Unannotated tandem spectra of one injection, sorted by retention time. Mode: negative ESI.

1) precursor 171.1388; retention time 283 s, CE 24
59.0126	67
62.9705	61
89.0227	155
125.0955	74
127.1117	327
144.9974	86
171.1385	999

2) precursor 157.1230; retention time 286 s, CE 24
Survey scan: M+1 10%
57.9743	46
59.0124	134
100.9326	219
113.0958	91
113.9253	132
115.9196	643
116.0708	37
116.9274	68
130.0405	41
157.1228	999

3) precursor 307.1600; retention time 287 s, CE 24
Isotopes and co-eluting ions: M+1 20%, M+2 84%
64.0097	141
91.0762	140
101.8887	138
113.1244	157
113.9014	158
193.2139	144
199.1705	999
231.7672	162
296.2304	156
307.1596	431

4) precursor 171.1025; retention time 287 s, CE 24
52.9003	104
83.0243	119
89.0232	291
94.9112	90
127.1118	360
168.9888	121
171.1021	999

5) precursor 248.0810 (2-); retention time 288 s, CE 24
77.7758	137
159.4851	146
193.7910	143
222.0785	157
232.7197	137
248.0809	999
276.6096	145
305.8611	169
309.3127	140
374.0398	145

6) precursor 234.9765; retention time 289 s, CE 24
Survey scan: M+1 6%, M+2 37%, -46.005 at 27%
59.0125	999
191.9837	88
207.9522	49

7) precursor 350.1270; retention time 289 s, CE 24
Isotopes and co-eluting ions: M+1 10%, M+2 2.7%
61.9870	57
96.9591	30
265.1485	999
266.1523	171
350.1263	69

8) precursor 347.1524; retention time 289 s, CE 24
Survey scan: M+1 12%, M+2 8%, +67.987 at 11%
106.0149	33
123.0536	34
265.1489	999
266.1520	118

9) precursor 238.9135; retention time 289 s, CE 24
59.0125	999
60.0158	112
61.9869	120
116.9274	403
142.9238	182
160.8111	96
161.0170	81
194.9047	523
223.0321	122
238.9127	216

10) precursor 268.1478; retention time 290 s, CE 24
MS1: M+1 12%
96.9589	170
98.9548	90
266.1519	999
268.1480	90

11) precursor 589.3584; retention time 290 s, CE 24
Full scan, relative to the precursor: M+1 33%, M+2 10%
265.1485	999
266.1519	120

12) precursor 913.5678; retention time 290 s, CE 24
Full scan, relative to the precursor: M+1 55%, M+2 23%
265.1485	999
266.1519	91

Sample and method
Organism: Homo sapiens
Acquired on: Thermo Q Exactive Orbitrap
Preparation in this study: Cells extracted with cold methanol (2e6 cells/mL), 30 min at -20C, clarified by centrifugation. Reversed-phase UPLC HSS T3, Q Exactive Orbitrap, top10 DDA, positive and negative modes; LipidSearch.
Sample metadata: strain: THP1; material: cultured cells; genotype: IFITM3 overexpression; group: THP1 Oe-IFITM3; chromatography: Reversed phase; ACQUITY UPLC HSS T3 (150 x 2.1mm,1.8um)
Title: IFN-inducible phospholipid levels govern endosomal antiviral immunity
